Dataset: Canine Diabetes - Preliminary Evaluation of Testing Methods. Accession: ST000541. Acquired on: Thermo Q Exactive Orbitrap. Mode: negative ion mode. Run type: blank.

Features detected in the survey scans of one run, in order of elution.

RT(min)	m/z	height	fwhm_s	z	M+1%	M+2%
16.57	825.5484	2.1e4	2	-	-	-
16.58	165.9059	3.1e4	1	-	-	-
16.58	923.4935	2.9e4	2	-	-	-
16.58	330.8990	2.4e4	4	-	-	-
16.58	93.0202	3.4e4	5	-	-	-
16.58	212.0576	2.5e4	2	-	-	-
16.58	122.0553	2.4e4	1	-	-	-
16.58	144.0202	2.1e4	2	-	-	-
16.59	112.0516	1.3e5	1	-	-	-
16.59	116.8946	1.2e5	8	-	-	-
16.59	168.0777	6.0e4	2	-	-	-
16.59	262.9112	5.9e4	30	-	-	-
16.59	126.0671	5.8e4	2	-	-	-
16.59	187.0735	4.7e4	7	-	-	-
16.59	178.0734	4.6e4	2	-	-	-
16.59	149.0832	4.2e4	1	-	-	-
16.59	230.1043	4.0e4	1	-	-	-
16.59	181.0730	4.0e4	2	-	-	-
16.59	139.0512	4.0e4	1	-	-	-
16.59	207.0886	3.9e4	1	-	-	-
16.59	232.0836	3.6e4	1	-	-	-
16.59	834.6125	3.0e4	2	-	-	-
16.59	152.0828	2.9e4	1	-	-	-
16.59	137.0550	2.9e4	3	-	-	-
16.59	194.0568	2.8e4	2	-	-	-
16.59	168.0411	2.6e4	2	-	-	-
16.59	170.0564	2.5e4	2	-	-	-
16.59	141.0304	2.3e4	4	-	-	-
16.59	142.9820	2.4e4	2	-	-	-
16.60	125.8999	1.5e5	87	-	-	-
16.60	922.5786	7.5e4	108	-	-	-
16.61	794.5417	2.2e4	4	-	-	-
16.61	118.9922	5.1e4	84	-	-	-
16.62	825.5481	2.2e4	1	-	-	-
16.63	899.5821	3.2e4	2	-	-	-
16.64	207.9346	3.8e4	5	-	-	-
16.64	172.0515	2.3e4	2	-	-	-
16.64	95.0248	1.2e5	8	-	-	-
16.64	223.7981	4.5e4	14	-	-	-
16.64	918.5474	3.2e4	9	1	30	-
16.64	876.5784	2.7e4	3	-	-	-
16.64	747.5669	2.1e4	6	-	-	-
16.65	833.6087	8.1e4	49	-	-	-
16.65	116.9619	1.3e5	7	-	-	-
16.67	211.0464	2.1e4	2	-	-	-
16.67	225.7958	2.9e4	3	-	-	-
16.67	172.0279	2.7e4	1	-	-	-
16.67	100.9051	2.2e4	4	-	-	-
16.68	816.5769	2.4e4	4	-	-	-
16.68	116.7957	3.1e4	4	-	-	-
16.68	167.0572	2.3e4	9	-	-	-
16.69	655.1587	9.6e4	3	1	56	40
16.69	166.0404	2.5e4	2	-	-	-
16.69	135.0200	3.3e4	4	-	-	-
16.69	182.0566	2.5e4	5	-	-	-
16.69	117.0604	3.1e4	2	-	-	-
16.69	240.0602	3.0e4	5	-	-	-
16.70	223.0279	2.3e4	5	-	-	-
16.71	924.5047	2.9e4	5	-	-	-
16.71	84.9902	2.6e4	2	-	-	-
16.71	83.9300	2.3e4	7	-	-	-
16.71	98.9388	1.4e5	101	-	-	-
16.71	775.5976	3.7e4	19	-	-	-
16.72	93.0203	2.7e4	3	-	-	-
16.72	141.0206	2.4e4	2	-	-	-
16.73	168.0414	2.6e4	2	-	-	-
16.74	841.5845	2.5e4	3	-	-	-
16.75	116.8949	1.3e5	11	-	-	-
16.75	126.0311	4.0e4	1	-	-	-
16.75	129.0308	2.1e4	3	-	-	-
16.75	318.7787	3.0e4	7	-	-	-
16.75	362.8753	2.7e4	2	-	-	-
16.76	101.9411	2.7e4	4	-	-	-
16.76	885.5485	2.3e4	2	-	-	-
16.77	116.9607	1.3e5	3	1	13	-
16.77	80.0249	3.3e4	1	-	-	-
16.77	904.5312	3.3e4	8	-	-	-
16.78	102.9329	1.3e5	118	-	-	-
16.78	257.8454	5.8e4	30	-	-	-
16.78	220.8489	9.8e4	189	-	-	-
16.78	902.5204	8.5e4	47	-	-	-
16.78	104.9287	7.0e4	248	-	-	-
16.78	332.8463	3.8e4	15	-	-	-
16.78	821.5669	2.6e4	2	-	-	-
16.78	342.8547	2.2e4	4	-	-	-
16.78	228.9939	2.2e4	1	-	-	-
16.79	923.5826	4.3e4	62	-	-	-
16.79	538.1271	3.5e4	7	1	28	-
16.79	324.8336	2.3e4	4	-	-	-
16.80	286.8408	6.3e4	44	-	-	-
16.80	898.5788	5.6e4	28	1	66	-
16.80	903.5236	4.9e4	39	-	-	-
16.80	142.9241	2.6e4	27	-	-	-
16.80	260.9160	1.3e5	296	-	-	-
16.80	846.5631	3.6e4	3	1	25	-
16.80	201.9061	3.3e4	13	-	-	-
16.80	83.9300	2.7e4	3	-	-	-
16.81	200.8589	3.0e4	4	-	-	-
16.81	195.9056	2.9e4	15	-	-	-
16.81	210.8210	4.1e4	22	-	-	-
16.81	877.5073	2.2e4	5	-	-	-
16.81	509.1241	3.4e4	14	-	-	-
16.81	223.0280	2.7e4	4	-	-	-
16.82	241.0565	2.2e4	1	-	-	-
16.83	90.0094	5.4e4	2	-	-	-
16.83	125.0358	4.7e4	1	-	-	-
16.83	147.0674	4.4e4	1	-	-	-
16.83	175.0622	4.1e4	1	-	-	-
16.83	161.0468	3.8e4	1	-	-	-
16.83	140.0467	3.6e4	1	-	-	-
16.83	174.9264	2.5e4	2	-	-	-
16.83	134.0472	2.5e4	4	-	-	-
16.83	82.0294	2.5e4	4	-	-	-
16.83	184.0628	2.4e4	1	-	-	-
16.83	166.0621	2.3e4	2	-	-	-
16.83	151.0144	2.2e4	1	-	-	-
16.83	158.0358	2.1e4	2	-	-	-
16.83	125.9290	2.1e4	1	-	-	-
16.83	238.9313	2.2e4	3	-	-	-
16.83	834.6130	2.7e4	6	-	-	-
16.84	116.9627	1.3e5	4	-	-	-
16.84	112.9986	8.6e4	15	-	-	-
16.84	161.9135	2.8e4	1	-	-	-
16.84	185.9159	8.2e4	196	-	-	-
16.85	180.9233	7.4e4	23	-	-	-
16.85	155.8656	4.4e4	17	-	-	-
16.85	262.9757	2.3e4	4	-	-	-
16.85	194.9883	2.2e4	2	-	-	-
16.85	212.9107	6.6e4	17	-	-	-
16.85	75.0082	2.4e4	7	-	-	-
16.85	154.9962	2.3e4	2	-	-	-
16.86	138.8601	5.5e4	18	-	-	-
16.86	94.9804	3.0e4	3	-	-	-
16.86	144.0315	2.6e4	2	-	-	-
16.86	116.8947	1.3e5	3	-	-	-
16.86	844.5621	6.0e4	57	-	-	-
16.86	90.9801	3.4e4	15	-	-	-
16.87	121.0520	1.5e5	1	-	-	-
16.87	163.0625	1.2e5	1	-	-	-
16.87	148.0517	7.7e4	1	-	-	-
16.87	175.0623	5.6e4	1	-	-	-
16.87	150.0670	5.4e4	1	-	-	-
16.87	135.0676	5.2e4	1	-	-	-
16.87	164.0465	4.2e4	1	-	-	-
16.87	160.0628	3.9e4	1	-	-	-
16.87	152.0463	3.6e4	2	-	-	-
16.87	121.0406	3.4e4	1	-	-	-
16.87	177.0780	3.4e4	2	-	-	-
16.87	127.0515	3.3e4	1	-	-	-
16.87	161.0467	3.1e4	1	-	-	-
16.87	162.0672	3.0e4	1	-	-	-
16.87	148.0629	2.6e4	1	-	-	-
16.87	354.8284	2.4e4	3	-	-	-
16.88	186.8924	2.3e4	3	-	-	-
16.88	284.8414	2.1e4	2	-	-	-
16.88	838.5976	1.2e5	42	-	-	-
16.88	140.8873	3.8e4	13	-	-	-
16.88	896.5625	3.6e4	9	-	-	-
16.88	805.5785	1.4e5	52	1	36	-
16.88	119.9241	3.3e4	9	-	-	-
16.88	330.8989	2.7e4	1	-	-	-
16.88	311.1684	2.1e4	2	-	-	-
16.89	150.9977	2.9e4	2	-	-	-
16.89	101.9411	2.5e4	1	-	-	-
16.89	157.0116	2.4e4	9	-	-	-
16.89	876.5026	4.0e4	21	-	-	-
16.89	155.8741	3.2e4	13	-	-	-
16.89	138.9706	2.4e4	7	-	-	-
16.90	116.9619	1.3e5	4	-	-	-
16.90	91.0261	3.9e4	4	-	-	-
16.90	816.5772	3.1e4	2	-	-	-
16.90	184.8967	6.2e4	28	-	-	-
16.90	98.9065	3.6e4	7	-	-	-
16.90	196.9024	2.2e4	2	-	-	-
16.91	928.5273	4.0e4	5	-	-	-
16.91	93.0203	3.6e4	3	-	-	-
16.91	162.8423	3.1e4	3	-	-	-
16.91	94.9248	2.3e4	3	-	-	-
16.91	163.9312	2.1e4	1	-	-	-
16.91	142.8968	2.1e4	1	-	-	-
16.91	176.8841	7.1e4	26	-	-	-
16.91	812.5818	5.3e4	16	-	-	-
16.91	164.8389	3.8e4	15	-	-	-
16.91	101.0241	3.1e4	15	-	-	-
16.91	822.5660	2.6e4	2	-	-	-
16.92	80.9743	1.5e5	26	-	-	-
16.92	116.8935	1.1e5	2	-	-	-
16.92	182.9211	8.5e4	35	-	-	-
16.92	839.6006	6.4e4	31	-	-	-
16.92	171.8313	5.9e4	16	-	-	-
16.92	121.9046	3.0e4	6	-	-	-
16.92	900.5877	2.4e4	2	-	-	-
16.92	167.8366	8.5e4	17	-	-	-
16.92	153.8684	6.7e4	21	-	-	-
16.92	162.9309	1.5e5	27	-	-	-
16.92	113.9889	1.4e5	611	-	-	-
16.92	213.0151	7.6e4	23	-	-	-
16.92	252.9031	6.4e4	110	-	-	-
16.92	128.9285	4.2e4	20	-	-	-
16.93	212.9790	5.0e4	23	-	-	-
16.93	218.9861	2.1e4	1	-	-	-
16.94	840.5841	5.2e4	35	-	-	-
16.94	137.9668	2.9e4	8	-	-	-
16.94	900.5054	4.6e4	19	1	76	-
16.94	340.8590	3.2e4	9	-	-	-
16.94	175.8871	2.8e4	7	-	-	-
16.94	871.5565	2.2e4	1	-	-	-
16.94	248.9603	8.8e4	22	-	-	-
16.94	196.0250	6.8e4	23	1	14	-
16.94	102.9377	3.4e4	12	-	-	-
16.94	882.6144	3.3e4	17	-	-	-
16.94	314.0791	2.7e4	5	-	-	-
16.94	96.0086	2.2e4	1	-	-	-
16.95	800.5445	1.3e5	18	-	-	-
16.95	138.8906	9.4e4	26	-	-	-
16.95	148.9387	7.7e4	118	-	-	-
16.95	92.9280	4.7e4	16	-	-	-
16.95	158.9408	4.4e4	17	-	-	-
16.95	90.9799	3.5e4	5	-	-	-
16.95	250.8872	2.8e4	13	-	-	-
16.95	108.9356	2.7e4	2	-	-	-
16.95	116.8943	1.2e5	4	-	-	-
16.95	168.9892	5.1e4	19	-	-	-
16.95	845.5658	3.7e4	27	-	-	-
16.95	83.9300	2.5e4	2	-	-	-
16.95	841.5821	2.4e4	2	-	-	-
16.95	205.9370	2.4e4	2	-	-	-
16.95	84.9902	2.3e4	4	-	-	-
16.95	176.8431	8.6e4	16	-	-	-
16.95	137.8917	8.2e4	22	-	-	-
16.95	113.9264	5.0e4	24	-	-	-
16.96	813.5842	3.1e4	2	-	-	-
16.96	169.8340	1.1e5	15	-	-	-
16.96	112.9986	1.1e5	6	-	-	-
16.96	100.0037	2.9e4	22	-	-	-
16.96	157.8717	2.5e4	4	-	-	-
16.96	793.5348	2.1e4	3	-	-	-
16.97	857.6033	6.7e4	34	-	-	-
16.97	119.9469	5.9e4	16	-	-	-
16.97	172.8709	3.7e4	14	-	-	-
16.97	100.9048	2.8e4	1	-	-	-
16.97	258.8448	2.1e4	1	-	-	-
16.97	182.8999	1.0e5	27	-	-	-
16.97	127.0147	5.5e4	25	-	-	-
16.97	146.9657	5.2e4	19	-	-	-
16.97	870.5473	4.7e4	10	-	-	-
16.97	264.8590	3.4e4	10	-	-	-
16.97	197.9629	3.1e4	4	-	-	-
16.97	885.5495	2.4e4	1	-	-	-
16.97	209.9189	2.1e4	3	-	-	-
16.97	195.9257	2.1e4	2	-	-	-
16.97	116.9616	1.2e5	3	1	13	-
16.97	874.4907	6.2e4	18	-	-	-
16.97	150.9343	3.4e4	22	-	-	-
16.98	180.8399	5.6e4	14	-	-	-
16.98	137.9864	4.7e4	16	-	-	-
16.98	553.1312	3.0e4	2	-	-	-
16.98	293.1764	2.2e4	3	-	-	-
16.98	241.0564	2.1e4	2	-	-	-
16.98	328.9035	5.5e4	32	-	-	-
16.98	130.8780	5.0e4	17	-	-	-
16.98	792.5324	3.8e4	11	-	-	-
16.98	137.8979	2.2e4	4	-	-	-
16.98	178.8423	9.3e4	17	-	-	-
16.98	801.5483	7.2e4	16	-	-	-
16.99	121.9997	9.8e4	77	-	-	-
16.99	881.6106	8.5e4	41	-	-	-
16.99	320.8904	2.6e4	2	-	-	-
16.99	161.9352	1.2e5	20	-	-	-
16.99	90.0093	2.8e4	1	-	-	-
16.99	112.9985	7.9e4	1	-	-	-
17.00	875.4932	4.3e4	10	-	-	-
17.00	205.9370	2.9e4	2	-	-	-
17.00	100.9047	2.4e4	1	-	-	-
17.01	151.0261	1.1e5	2	-	-	-
17.01	152.0464	9.3e4	2	-	-	-
17.01	177.0781	5.3e4	2	-	-	-
17.01	189.0533	3.8e4	2	-	-	-
17.01	201.0655	3.7e4	1	-	-	-
17.01	226.0842	3.2e4	1	-	-	-
17.01	125.0231	2.9e4	1	-	-	-
17.01	189.0783	2.6e4	3	-	-	-
17.01	202.0371	2.6e4	2	-	-	-
17.02	173.0713	1.5e5	2	-	-	-
17.02	200.0577	1.5e5	2	-	-	-
17.02	140.0465	1.4e5	2	-	-	-
17.02	162.0553	1.4e5	2	-	-	-
17.02	137.0468	1.2e5	2	-	-	-
17.02	164.0340	1.2e5	2	-	-	-
17.02	185.0713	1.2e5	2	-	-	-
17.02	150.0550	1.2e5	2	-	-	-
17.02	175.0507	1.2e5	2	-	-	-
17.02	179.0572	1.1e5	1	-	-	-
17.02	187.0737	1.0e5	2	-	-	-
17.02	151.0624	1.0e5	1	-	-	-
17.02	190.0733	9.7e4	1	-	-	-
17.02	202.0734	9.5e4	1	-	-	-
17.02	224.0691	8.3e4	1	-	-	-
17.02	164.0577	8.1e4	1	-	-	-
17.02	213.0528	7.9e4	2	-	-	-
17.02	213.0891	7.7e4	1	-	-	-
17.02	201.0530	6.8e4	2	-	-	-
17.02	186.0665	6.2e4	2	-	-	-
17.02	100.9990	5.6e4	1	-	-	-
17.02	238.0846	5.5e4	1	-	-	-
17.02	204.0525	5.3e4	2	-	-	-
17.02	150.0671	5.3e4	2	-	-	-
17.02	96.0199	5.2e4	5	-	-	-
17.02	200.0814	4.9e4	1	-	-	-
17.02	190.0370	4.5e4	1	-	-	-
17.02	212.0689	4.3e4	2	-	-	-
17.02	201.0894	4.0e4	1	-	-	-
17.02	192.0526	3.9e4	1	-	-	-
17.02	216.0527	3.4e4	1	-	-	-
17.02	178.0497	2.7e4	2	-	-	-
17.02	229.0844	2.6e4	1	-	-	-
17.02	146.0599	1.4e5	2	-	-	-
17.02	163.0261	1.4e5	1	-	-	-
17.02	177.0415	1.1e5	2	-	-	-
17.02	123.0074	1.1e5	1	-	-	-
17.02	198.0664	1.1e5	2	-	-	-
17.02	98.0118	9.2e4	7	-	-	-
17.02	215.0686	7.6e4	1	-	-	-
17.02	81.0453	7.4e4	2	-	-	-
17.02	113.0355	7.1e4	3	-	-	-
17.02	225.0894	6.4e4	2	-	-	-
17.02	236.0688	5.3e4	2	-	-	-
17.02	199.0375	5.0e4	3	-	-	-
17.02	227.0686	4.7e4	2	-	-	-
17.02	189.0657	4.5e4	1	-	-	-
17.02	137.0230	4.1e4	2	-	-	-
17.02	162.0784	3.5e4	2	-	-	-
17.02	200.0942	3.1e4	1	-	-	-
17.02	187.0503	1.1e5	2	-	-	-
17.02	173.0350	1.0e5	2	-	-	-
17.02	91.0063	8.3e4	5	-	-	-
17.02	222.0535	6.5e4	2	-	-	-
17.02	210.0533	5.8e4	2	-	-	-
17.02	150.0426	5.2e4	2	-	-	-
17.02	250.0846	3.3e4	2	-	-	-
17.03	184.0266	1.5e5	2	-	-	-
17.03	160.0267	1.5e5	2	-	-	-
17.03	197.0468	1.4e5	2	-	-	-
17.03	187.0624	1.4e5	3	-	-	-
17.03	184.0512	1.3e5	3	-	-	-
17.03	148.0152	1.3e5	3	-	-	-
17.03	193.0267	1.2e5	2	-	-	-
17.03	223.0737	1.2e5	3	-	-	-
17.03	175.0260	1.1e5	2	-	-	-
17.03	189.0417	1.0e5	3	-	-	-
17.03	160.0153	9.7e4	3	-	-	-
17.03	196.0508	9.4e4	2	-	-	-
17.03	212.0577	9.4e4	3	-	-	-
17.03	185.0345	9.1e4	2	-	-	-
17.03	196.0264	8.6e4	2	-	-	-
17.03	195.0311	8.5e4	3	-	-	-
17.03	148.0276	8.3e4	5	-	-	-
17.03	186.0548	7.5e4	3	-	-	-
17.03	176.0465	7.1e4	3	-	-	-
17.03	197.0707	7.0e4	5	-	-	-
17.03	235.0738	6.9e4	2	-	-	-
17.03	196.0385	6.9e4	3	-	-	-
17.03	208.0504	6.7e4	3	-	-	-
17.03	198.0535	6.5e4	2	-	-	-
17.03	219.0424	6.3e4	2	-	-	-
17.03	224.0578	6.2e4	2	-	-	-
17.03	163.0388	5.8e4	5	-	-	-
17.03	208.0378	5.8e4	1	-	-	-
17.03	194.0227	5.4e4	1	-	-	-
17.03	201.0419	5.2e4	3	-	-	-
17.03	234.0534	5.1e4	1	-	-	-
17.03	175.0381	4.8e4	2	-	-	-
17.03	221.0468	4.5e4	3	-	-	-
17.03	185.0831	4.5e4	1	-	-	-
17.03	191.0575	4.4e4	3	-	-	-
17.03	203.0574	4.4e4	2	-	-	-
17.03	211.0623	4.2e4	2	-	-	-
17.03	187.0262	3.6e4	5	-	-	-
17.03	226.0731	3.5e4	1	-	-	-
17.03	178.0621	3.5e4	2	-	-	-
17.03	239.0687	3.3e4	2	-	-	-
17.03	112.0276	3.2e4	1	-	-	-
17.03	200.0472	2.4e4	2	-	-	-
17.03	200.0679	2.1e4	2	-	-	-
17.03	198.0784	1.3e5	4	-	-	-
17.03	77.0139	1.1e5	5	-	-	-
17.03	210.0662	8.0e4	3	-	-	-
17.03	98.0244	7.4e4	5	-	-	-
17.03	199.0499	4.6e4	3	-	-	-
17.03	187.0379	4.0e4	3	-	-	-
17.03	78.0092	3.1e4	3	-	-	-
17.03	225.0777	3.0e4	2	-	-	-
17.03	151.0390	2.8e4	3	-	-	-
17.03	204.0315	5.7e4	2	-	-	-
17.03	224.0809	4.8e4	2	-	-	-
17.03	214.0735	4.5e4	3	-	-	-
17.03	223.0623	3.9e4	2	-	-	-
17.03	237.0893	3.8e4	2	-	-	-
17.03	211.0375	3.7e4	1	-	-	-
17.03	247.0736	3.0e4	2	-	-	-
